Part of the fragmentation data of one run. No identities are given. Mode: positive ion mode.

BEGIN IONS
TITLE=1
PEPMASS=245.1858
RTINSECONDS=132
49.911 136
95.040 125
109.072 115
114.095 128
119.025 123
127.039 123
130.068 280
130.084 240
134.060 122
138.031 128
139.043 123
142.078 117
144.043 216
147.095 123
147.113 187
153.112 151
155.101 117
160.093 151
162.055 999
163.106 136
174.018 166
175.084 128
177.105 192
184.006 162
186.093 122
188.076 143
192.036 201
210.108 122
213.108 128
219.036 119
223.029 122
228.057 123
229.091 171
238.039 158
240.107 114
242.128 123
END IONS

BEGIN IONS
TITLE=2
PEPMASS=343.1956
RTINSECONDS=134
116.070 192
120.083 137
127.084 121
129.105 113
130.048 140
134.099 136
136.079 116
141.102 176
146.095 127
150.092 225
152.072 133
155.119 129
162.054 210
165.100 149
179.093 139
180.106 129
181.110 120
184.132 111
186.124 236
192.118 116
192.948 151
193.133 117
194.090 130
196.081 118
196.103 117
198.113 117
199.110 131
200.137 193
201.123 242
225.130 135
232.096 130
246.007 121
279.110 199
297.115 116
341.187 254
343.195 999
END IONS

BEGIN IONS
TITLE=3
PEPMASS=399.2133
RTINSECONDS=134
102.056 109
116.071 73
121.083 119
125.071 76
132.083 89
136.072 156
144.046 84
148.077 87
150.102 74
162.093 87
175.119 74
191.089 77
191.114 68
193.133 90
207.110 107
214.085 68
220.132 79
221.097 73
225.170 74
229.150 92
231.101 70
271.134 99
273.150 70
281.142 80
287.136 77
289.139 126
299.160 241
310.180 74
317.139 83
337.144 89
337.173 87
353.211 85
354.149 69
355.182 74
382.168 85
399.211 999
END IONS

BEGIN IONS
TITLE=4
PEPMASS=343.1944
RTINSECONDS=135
115.052 132
116.071 236
124.078 122
136.073 184
140.081 175
141.104 134
146.091 209
150.091 120
153.100 117
155.121 201
157.107 118
164.077 206
180.106 165
182.124 148
183.114 117
184.075 128
186.118 190
195.105 151
197.100 228
198.111 116
201.123 172
202.142 156
215.137 147
225.122 115
226.088 188
227.133 115
228.084 127
242.122 122
243.137 124
244.093 167
255.085 130
323.159 117
325.187 224
341.179 120
341.210 119
343.195 999
END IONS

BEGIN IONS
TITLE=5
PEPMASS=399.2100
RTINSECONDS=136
107.086 54
120.079 101
127.039 65
129.103 58
137.064 55
140.079 67
156.074 59
162.055 89
175.118 70
187.108 115
190.089 54
190.120 64
199.111 76
211.074 69
215.141 61
222.082 59
225.167 59
227.114 54
231.122 87
234.082 74
239.155 72
250.083 60
251.139 67
259.130 55
281.151 77
289.137 56
299.132 76
299.160 206
307.157 54
317.135 79
333.150 64
352.162 71
355.182 74
371.203 58
382.136 91
399.214 999
END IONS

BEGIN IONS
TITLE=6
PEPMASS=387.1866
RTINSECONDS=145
100.073 77
110.068 103
118.067 84
123.040 110
126.055 94
128.112 88
139.122 88
149.069 84
158.095 85
160.097 125
166.119 78
170.061 94
175.085 92
180.075 101
180.099 114
182.080 80
196.062 85
196.094 110
200.093 90
215.139 87
231.114 114
237.111 98
245.084 81
259.127 135
275.172 123
279.150 172
297.154 610
298.160 137
310.165 110
321.182 132
339.190 225
359.158 96
369.179 113
370.210 82
385.195 485
387.187 999
END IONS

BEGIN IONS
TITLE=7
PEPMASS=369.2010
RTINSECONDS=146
120.078 100
148.111 74
156.077 72
157.084 70
165.047 70
175.124 94
188.106 78
190.083 77
193.133 377
194.135 126
195.076 72
195.112 79
205.096 71
212.092 73
224.094 75
236.106 91
239.139 179
246.112 70
251.137 87
261.158 123
262.159 73
264.137 87
271.137 78
277.192 258
278.196 96
279.168 79
292.126 80
307.164 127
310.120 74
322.168 76
323.195 657
324.202 201
325.179 116
367.174 102
367.249 74
369.201 999
END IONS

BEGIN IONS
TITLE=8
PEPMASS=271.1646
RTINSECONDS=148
110.060 77
130.120 110
135.102 78
136.075 152
138.090 82
141.046 87
148.094 84
154.088 112
158.095 184
160.085 93
166.082 125
168.054 204
169.074 145
172.076 107
175.120 91
175.144 210
178.088 171
180.098 71
182.067 119
186.068 149
200.028 177
205.099 113
206.078 80
206.128 87
207.080 104
214.145 73
224.113 70
226.042 999
244.052 74
248.144 75
252.082 151
252.121 80
254.034 118
256.099 94
269.183 72
271.164 849
END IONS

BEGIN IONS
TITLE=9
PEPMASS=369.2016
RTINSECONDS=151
109.072 36
110.069 49
120.083 38
134.094 48
135.090 35
138.090 42
147.049 41
156.097 48
162.087 46
166.086 46
167.065 36
173.130 40
175.076 38
177.100 68
179.080 54
180.103 36
193.134 338
221.129 39
223.083 39
226.099 40
229.120 39
239.138 187
241.081 37
243.132 56
244.094 44
268.081 37
277.191 343
281.077 37
309.144 36
323.197 925
324.199 200
324.237 39
325.175 58
351.193 51
367.182 41
369.201 999
END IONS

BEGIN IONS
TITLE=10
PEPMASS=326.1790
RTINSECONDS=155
101.061 58
107.061 54
116.071 142
120.081 180
126.054 63
128.072 47
129.102 46
132.080 61
136.075 56
138.128 47
148.113 76
151.083 49
155.083 58
156.051 53
158.081 65
164.107 53
180.102 88
182.119 80
185.165 165
189.102 197
190.104 51
191.071 65
195.110 51
196.111 50
197.062 49
207.113 999
208.115 141
209.082 70
210.112 243
211.120 58
220.092 46
224.109 53
245.132 46
285.167 49
308.167 59
326.178 183
END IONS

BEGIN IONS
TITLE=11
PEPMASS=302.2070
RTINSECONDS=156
94.066 154
110.072 199
118.085 160
120.080 170
129.101 301
130.065 238
130.085 250
132.079 218
140.106 201
154.049 170
156.078 145
157.133 999
160.106 165
162.057 161
175.086 151
178.086 237
179.090 222
183.088 150
186.092 226
186.129 158
187.091 191
187.117 146
195.091 282
196.083 176
209.093 172
213.101 150
216.064 146
224.104 143
232.066 158
237.116 216
240.093 164
241.094 196
242.062 253
243.055 151
258.109 161
285.124 511
END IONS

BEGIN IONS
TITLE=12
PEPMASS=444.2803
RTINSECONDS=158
116.070 573
129.102 999
136.075 295
137.081 265
138.065 250
139.090 310
150.092 306
151.049 245
157.096 919
167.113 267
168.071 289
171.150 926
180.101 269
183.071 260
189.124 256
197.098 338
199.143 383
201.123 527
210.162 250
212.090 239
212.109 260
213.152 254
215.055 304
215.139 407
228.137 344
229.154 280
256.165 497
264.119 260
289.118 276
301.117 265
322.144 299
381.145 254
400.178 291
426.194 271
440.237 245
442.196 256
END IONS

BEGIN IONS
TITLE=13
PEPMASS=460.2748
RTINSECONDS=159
110.070 202
116.072 256
120.081 236
122.060 175
129.102 327
130.051 165
139.087 164
140.068 195
156.076 186
157.132 258
159.114 999
161.093 169
166.049 234
166.086 357
175.085 178
186.126 195
187.108 881
191.101 252
195.114 242
199.066 166
202.082 249
213.158 184
215.135 295
218.120 172
230.080 162
230.137 166
250.154 215
254.142 214
274.172 248
330.163 181
336.164 189
372.122 165
444.210 165
445.159 162
457.199 162
458.237 186
END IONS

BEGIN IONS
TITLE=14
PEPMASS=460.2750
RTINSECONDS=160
110.071 169
114.092 193
116.070 189
120.081 163
121.023 187
129.103 359
130.089 188
143.116 167
148.114 152
150.058 166
157.135 423
159.088 155
159.112 999
161.090 218
166.086 178
167.081 149
173.127 211
180.106 153
184.072 189
185.126 279
187.106 747
187.143 182
200.128 162
202.082 188
225.103 162
230.074 253
233.149 242
255.112 153
255.140 166
276.127 159
278.078 180
283.138 234
301.185 151
362.185 164
458.211 224
458.253 160
END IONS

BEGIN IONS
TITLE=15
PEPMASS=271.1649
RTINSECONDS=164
108.081 113
110.068 148
120.082 137
123.093 117
129.102 162
134.063 126
136.076 271
137.078 138
138.090 121
143.070 170
144.099 240
145.075 122
147.091 183
148.111 166
149.109 240
154.089 163
156.099 115
161.106 233
162.089 113
177.102 115
178.090 127
180.099 127
181.095 154
187.124 280
194.057 119
195.111 321
197.089 122
198.085 126
199.100 135
205.134 222
213.087 135
220.106 113
227.106 153
233.129 151
238.060 127
271.165 999
END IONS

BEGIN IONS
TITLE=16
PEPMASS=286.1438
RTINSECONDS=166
91.058 131
110.072 119
120.080 124
129.104 151
130.064 150
131.074 127
132.081 160
134.066 158
136.074 130
138.092 122
144.078 161
150.091 159
151.086 123
155.069 142
156.081 408
157.082 132
168.083 252
170.096 766
174.091 150
175.115 144
180.080 245
183.050 125
186.090 999
187.094 151
188.070 122
190.081 180
197.086 164
198.124 135
208.080 129
210.092 135
212.077 153
216.104 184
226.089 165
227.077 123
240.140 123
286.143 544
END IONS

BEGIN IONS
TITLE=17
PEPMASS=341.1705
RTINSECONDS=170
101.060 53
120.081 70
123.056 117
129.102 41
131.048 44
134.059 65
136.076 60
137.024 41
139.087 66
141.102 59
149.073 52
150.091 54
161.069 69
162.089 59
164.071 69
168.098 51
175.116 45
176.054 42
177.103 75
186.120 45
187.087 265
191.116 53
195.111 50
205.097 682
209.126 54
223.107 112
226.124 45
237.057 61
241.118 357
242.120 57
265.053 47
281.099 51
293.187 67
323.197 63
339.191 151
341.170 999
END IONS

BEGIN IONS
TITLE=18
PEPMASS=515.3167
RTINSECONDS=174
129.102 380
130.051 158
143.119 238
144.063 173
146.063 207
169.132 157
171.150 219
173.059 150
173.126 150
183.112 385
187.084 234
188.068 153
188.092 159
192.065 238
196.058 153
197.128 287
199.142 248
200.137 291
201.120 169
205.097 155
213.099 189
217.118 288
228.133 999
229.114 150
229.153 214
230.079 204
230.138 180
289.134 189
299.209 222
314.099 155
323.097 221
325.073 152
327.203 631
369.660 154
403.164 164
500.259 170
END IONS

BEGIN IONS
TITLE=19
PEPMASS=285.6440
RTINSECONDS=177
105.072 447
106.064 454
110.070 841
116.072 545
120.081 693
123.067 425
124.075 770
126.056 616
127.037 464
129.103 999
133.068 513
140.071 612
146.062 440
150.092 510
157.088 447
164.074 587
166.087 661
167.120 468
168.081 440
168.099 767
170.057 450
170.097 552
173.078 436
175.116 795
177.104 528
188.072 949
189.136 563
190.108 422
193.130 454
195.090 418
195.114 657
212.076 784
223.083 657
239.115 500
267.110 629
283.142 500
END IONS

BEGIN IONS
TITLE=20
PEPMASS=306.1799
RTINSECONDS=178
96.046 63
100.074 56
101.059 58
103.054 54
107.061 93
109.075 69
110.071 53
114.057 64
120.080 62
126.054 52
126.090 62
129.104 56
132.080 66
136.075 51
143.046 54
144.101 132
147.091 162
159.091 63
160.077 114
160.099 69
170.066 97
188.075 128
189.101 200
191.114 67
193.133 165
194.119 61
207.113 999
208.114 169
209.128 820
212.068 63
226.081 59
231.152 58
238.155 69
242.079 53
247.104 57
306.179 56
END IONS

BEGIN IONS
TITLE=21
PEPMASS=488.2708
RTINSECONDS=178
102.056 199
110.072 277
116.075 231
120.080 237
129.103 319
130.084 162
132.103 287
136.074 262
137.020 167
137.062 171
143.118 999
149.024 158
155.079 177
156.076 189
162.055 160
171.112 578
187.071 350
187.109 171
189.121 533
197.126 280
200.136 182
201.123 230
203.103 209
215.136 390
223.105 194
225.122 199
226.122 188
243.135 173
254.148 294
258.078 208
262.087 247
298.138 179
300.156 540
314.134 231
318.168 193
486.224 194
END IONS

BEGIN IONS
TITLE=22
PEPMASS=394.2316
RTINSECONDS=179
112.088 236
116.071 456
120.080 439
129.102 284
136.075 999
151.090 204
152.073 213
164.043 230
173.126 245
176.111 175
179.117 207
180.106 251
182.080 341
182.127 357
184.074 225
185.095 173
185.164 849
198.096 229
200.105 190
200.140 177
213.158 181
215.138 211
218.097 177
231.112 251
234.110 263
237.126 177
239.141 238
243.109 183
244.100 218
245.086 182
249.128 497
282.147 173
296.136 229
331.200 258
348.179 178
392.212 292
END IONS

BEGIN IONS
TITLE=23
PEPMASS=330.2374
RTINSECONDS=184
91.056 183
110.071 251
120.082 214
123.044 610
127.086 172
129.101 214
136.075 639
137.022 235
137.057 170
137.080 193
144.044 309
154.106 186
160.076 175
161.060 279
162.091 208
172.079 182
173.092 185
175.079 182
185.040 196
185.165 655
203.095 174
208.116 200
217.158 207
219.113 196
226.042 945
227.046 278
239.150 171
251.069 165
270.109 170
279.099 199
282.084 206
283.065 999
284.066 207
284.115 193
295.102 175
312.131 199
END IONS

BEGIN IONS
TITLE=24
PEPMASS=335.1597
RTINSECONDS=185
107.048 49
108.048 63
110.068 47
116.071 55
120.080 471
123.044 175
129.101 102
134.095 58
135.055 189
137.058 97
146.063 53
147.090 53
149.060 96
160.075 61
161.060 85
177.058 61
185.103 48
188.083 51
191.117 100
199.078 60
201.123 46
204.067 46
204.085 49
209.093 49
226.123 50
235.108 799
236.112 102
246.111 50
253.095 47
253.161 48
274.132 56
282.092 54
287.137 64
317.146 50
333.179 83
335.160 999
END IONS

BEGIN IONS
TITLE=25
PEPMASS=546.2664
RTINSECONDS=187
110.069 271
116.071 276
120.080 350
126.055 324
129.102 324
136.075 200
143.116 277
156.077 388
159.080 274
167.078 216
169.135 208
171.149 245
175.113 212
187.070 392
196.129 294
201.121 555
202.085 240
215.138 483
216.125 287
217.123 263
219.146 208
241.161 243
244.128 227
250.120 605
250.152 209
251.120 264
255.132 263
289.098 229
316.112 389
319.110 234
326.145 204
345.102 208
429.192 203
500.265 201
544.203 203
546.267 999
END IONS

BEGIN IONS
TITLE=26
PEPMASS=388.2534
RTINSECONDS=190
110.071 349
120.081 928
129.102 999
130.088 363
133.086 390
136.076 879
139.040 356
147.114 351
151.037 304
152.055 339
153.102 353
154.086 321
160.074 363
164.081 353
165.067 344
173.091 400
189.082 307
197.130 304
201.121 388
211.103 417
215.113 484
215.140 388
216.109 307
220.098 334
226.118 339
231.110 376
232.118 314
240.132 302
246.095 351
274.088 349
277.120 300
325.106 376
355.205 373
358.194 336
368.158 312
386.166 415
END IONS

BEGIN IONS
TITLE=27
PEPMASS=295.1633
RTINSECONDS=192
106.065 90
108.043 93
119.051 203
120.080 108
129.106 107
132.079 95
134.074 83
136.076 999
137.077 121
138.102 105
148.077 115
148.111 150
151.091 90
154.096 89
157.095 121
166.054 96
168.083 90
169.079 84
173.104 84
175.123 112
176.068 138
177.108 133
181.094 84
190.081 137
193.060 91
195.113 115
201.116 89
202.060 84
203.121 83
205.104 113
226.118 112
226.159 84
248.142 87
249.159 156
279.173 151
295.167 116
END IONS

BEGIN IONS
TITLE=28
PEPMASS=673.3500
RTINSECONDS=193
141.064 69
143.116 127
169.059 102
171.113 146
171.145 59
172.112 63
173.054 61
186.087 808
187.092 96
201.124 116
229.119 136
230.122 80
231.095 61
240.094 93
254.151 91
257.125 999
258.127 170
282.145 66
286.139 71
287.139 66
300.155 187
328.197 100
329.193 65
339.172 129
340.161 66
356.191 198
357.188 66
377.143 74
386.164 132
399.220 63
399.280 60
417.236 58
440.214 66
485.233 81
542.258 92
673.345 94
END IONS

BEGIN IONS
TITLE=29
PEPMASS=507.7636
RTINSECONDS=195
120.079 166
127.086 260
128.105 129
129.102 260
136.075 304
141.065 235
155.080 430
157.096 169
158.092 148
161.092 310
163.038 133
169.062 117
173.093 135
173.129 999
174.131 117
180.105 145
186.088 141
187.107 210
187.144 148
201.123 319
212.103 280
213.117 117
226.153 216
228.100 132
229.129 117
265.121 181
265.161 121
269.126 185
280.160 125
283.175 245
299.136 134
309.117 131
311.170 206
320.157 132
323.133 127
340.194 135
END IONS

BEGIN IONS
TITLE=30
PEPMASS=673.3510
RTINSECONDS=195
116.069 109
120.082 177
136.075 108
143.118 159
155.082 100
169.062 130
171.112 132
186.087 425
187.075 96
187.143 96
201.126 113
217.145 96
228.104 106
229.123 160
240.106 140
257.124 999
260.086 102
267.107 95
282.139 127
297.119 162
300.151 106
311.175 112
312.156 99
316.150 98
319.170 96
347.121 146
356.192 136
377.152 144
418.243 100
422.202 122
465.200 177
558.253 95
639.337 95
657.297 129
671.238 96
671.296 148
END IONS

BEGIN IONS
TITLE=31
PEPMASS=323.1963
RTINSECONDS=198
95.048 126
96.045 366
116.105 130
118.067 125
120.080 485
123.040 135
124.077 220
126.090 161
130.087 491
134.094 183
136.078 182
146.093 212
160.116 138
162.061 158
163.121 135
164.105 158
165.074 124
166.158 169
180.103 999
185.111 130
187.087 143
194.111 124
200.127 132
204.113 128
205.098 262
217.132 191
221.132 193
222.143 152
225.122 684
228.159 197
257.117 126
261.158 178
304.167 140
310.135 150
321.183 198
323.195 656
END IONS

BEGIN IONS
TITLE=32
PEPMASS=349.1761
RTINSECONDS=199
110.070 114
116.069 57
120.081 95
129.104 80
132.080 57
136.073 67
137.025 96
149.071 146
156.077 54
160.076 48
162.061 61
162.090 57
170.083 75
182.082 82
184.075 53
188.146 59
194.085 59
203.117 77
207.116 63
211.124 85
226.088 62
226.119 69
227.080 63
229.135 186
241.097 54
242.087 53
248.141 60
249.124 616
250.128 89
271.143 52
301.123 73
303.165 58
311.175 56
331.170 50
347.197 310
349.176 999
END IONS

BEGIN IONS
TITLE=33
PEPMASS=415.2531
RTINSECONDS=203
110.073 461
120.083 382
126.094 525
128.069 432
129.101 713
133.087 954
170.159 360
173.129 805
177.109 490
188.072 382
193.097 485
195.150 623
197.133 379
199.108 342
201.124 498
202.105 344
209.097 366
212.131 395
215.140 482
216.124 535
217.115 498
227.122 459
239.148 429
256.162 382
258.118 400
268.158 596
272.099 344
272.134 442
273.118 368
281.116 352
290.140 999
291.143 413
297.117 344
335.169 342
383.201 493
413.222 668
END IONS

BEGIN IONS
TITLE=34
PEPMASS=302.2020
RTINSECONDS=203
101.059 67
103.054 77
112.076 148
120.083 93
129.106 120
130.066 102
132.103 106
136.079 71
138.129 85
140.070 92
143.118 999
144.119 102
149.100 54
161.057 82
166.981 55
170.096 75
172.076 105
173.105 58
175.079 53
180.105 80
181.073 52
184.133 130
197.102 62
199.084 77
220.171 82
238.177 55
239.082 54
239.147 97
254.151 69
255.158 66
256.095 54
259.103 59
266.178 254
300.123 85
300.164 62
302.198 105
END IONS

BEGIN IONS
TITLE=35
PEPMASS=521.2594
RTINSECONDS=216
116.072 73
120.082 50
129.103 100
136.078 79
156.011 56
167.080 52
173.098 50
177.101 56
183.153 47
212.118 50
229.154 74
241.139 48
244.092 50
254.130 52
257.047 54
258.116 52
261.194 47
263.112 47
274.128 54
281.139 48
296.132 58
297.110 76
299.138 57
305.149 48
307.129 82
312.161 54
317.139 53
339.099 58
342.185 48
387.179 54
419.214 52
461.319 110
466.239 50
506.302 48
507.219 56
521.260 999
END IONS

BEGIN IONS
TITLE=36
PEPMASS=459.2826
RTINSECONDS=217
110.072 78
116.070 94
120.083 110
129.101 90
131.066 86
133.087 767
136.075 92
139.039 74
158.095 78
177.114 206
180.102 79
187.145 74
201.124 200
214.094 73
229.124 127
229.159 131
235.108 77
241.089 89
242.151 98
243.136 86
253.099 74
257.110 85
262.106 78
283.098 999
284.102 149
285.106 92
297.116 206
312.093 78
315.125 102
325.108 510
326.110 145
331.121 73
337.181 80
343.120 212
353.104 76
371.112 343
END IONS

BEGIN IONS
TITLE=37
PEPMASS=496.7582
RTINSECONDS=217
120.081 855
126.095 397
129.105 609
131.050 339
136.076 999
143.085 446
156.017 366
156.077 409
175.121 436
177.104 358
182.085 385
185.092 346
186.124 370
195.115 607
199.111 487
199.184 397
203.104 412
207.110 399
213.122 448
217.082 358
226.148 370
227.112 385
227.172 531
229.118 399
230.133 380
237.133 731
247.108 368
254.161 765
256.110 385
272.139 407
280.176 336
299.149 375
478.181 373
480.178 343
488.250 478
495.241 699
END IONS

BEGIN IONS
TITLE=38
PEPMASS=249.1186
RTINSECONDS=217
100.995 77
101.061 106
105.070 70
110.075 76
120.081 74
123.094 92
126.044 61
127.037 75
129.071 98
132.069 68
132.083 82
139.053 90
145.018 239
147.092 180
147.119 81
149.111 75
150.129 999
151.133 84
152.109 61
156.078 88
162.078 68
163.028 107
167.074 89
174.093 61
174.121 71
183.080 84
188.070 76
189.043 233
190.086 96
198.114 75
204.103 68
205.095 102
206.119 128
207.055 104
223.117 74
247.146 177
END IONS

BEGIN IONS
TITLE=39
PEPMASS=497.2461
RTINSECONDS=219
120.083 31
122.101 27
129.103 34
136.075 67
153.051 26
168.100 28
173.089 27
173.130 36
174.131 26
178.134 31
180.103 54
192.106 31
197.127 26
199.183 40
201.090 27
201.125 28
209.135 32
211.101 33
223.154 27
225.121 28
230.137 27
237.126 32
251.140 32
272.122 29
285.107 28
288.143 27
352.172 33
362.202 27
364.233 39
367.148 44
380.147 26
437.237 201
438.242 78
439.236 29
495.242 999
497.243 123
END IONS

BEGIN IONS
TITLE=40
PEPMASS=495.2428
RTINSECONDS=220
110.071 40
120.081 44
128.069 33
130.065 29
130.085 44
141.064 30
148.076 29
159.075 27
169.100 27
173.091 28
173.130 34
187.110 43
199.111 26
201.123 42
205.099 32
207.113 32
209.130 31
223.156 28
234.112 26
251.124 34
254.146 42
267.121 29
292.118 28
293.186 38
302.149 28
303.194 29
319.164 29
351.150 29
352.155 27
367.152 39
437.234 187
438.241 46
477.297 100
478.304 31
493.302 36
495.243 999
END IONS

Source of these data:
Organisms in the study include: Homo sapiens, Rattus norvegicus
Acquired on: maXis
Preparation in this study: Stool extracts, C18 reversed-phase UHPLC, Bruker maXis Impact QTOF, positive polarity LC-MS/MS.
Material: stool
Method: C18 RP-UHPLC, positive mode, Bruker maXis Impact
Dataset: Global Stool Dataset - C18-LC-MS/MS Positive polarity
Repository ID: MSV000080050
